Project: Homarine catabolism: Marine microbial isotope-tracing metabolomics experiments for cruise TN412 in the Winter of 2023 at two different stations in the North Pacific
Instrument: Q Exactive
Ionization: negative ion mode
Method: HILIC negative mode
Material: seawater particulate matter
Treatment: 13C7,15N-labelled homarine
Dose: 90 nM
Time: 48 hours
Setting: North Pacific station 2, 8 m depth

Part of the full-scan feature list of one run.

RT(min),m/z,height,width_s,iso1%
8.11,61.027,6.1e4,7,-
8.11,149.082,6.1e4,10,-
8.11,129.091,6.1e4,18,-
8.11,137.071,5.9e4,13,-
8.11,168.077,5.7e4,17,-
8.11,187.098,4.9e4,18,-
8.11,85.040,4.9e4,10,-
8.11,176.065,4.8e4,8,-
8.11,99.055,4.7e4,17,-
8.11,152.082,4.6e4,16,-
8.11,126.030,4.2e4,16,-
8.13,98.024,1.8e5,28,-
8.13,183.067,1.4e5,16,-
8.14,76.987,1.9e5,15,-
8.14,197.083,4.4e4,21,-
8.16,113.035,1.2e5,21,-
8.16,61.005,5.5e4,8,-
8.16,177.041,4.7e4,24,-
8.16,93.017,4.5e4,11,-
8.17,156.056,1.4e5,17,-
8.17,72.008,6.2e4,18,-
8.17,76.990,5.0e4,36,-
8.17,83.043,4.6e4,10,-
8.19,144.056,2.8e5,17,-
8.19,160.051,1.7e5,14,-
8.19,119.060,1.6e5,17,-
8.19,237.089,8.8e4,16,-
8.19,123.019,8.5e4,17,-
8.19,142.040,8.2e4,14,-
8.19,121.059,7.7e4,18,-
8.19,137.054,4.9e4,16,-
8.19,131.060,4.5e4,15,-
8.21,61.017,3.8e5,5,-
8.21,116.024,2.0e5,18,-
8.21,161.083,1.8e5,18,-
8.21,173.046,1.6e5,18,-
8.21,213.074,1.5e5,15,-
8.21,146.035,1.4e5,17,-
8.21,158.055,5.6e4,9,-
8.22,89.013,1.8e5,14,-
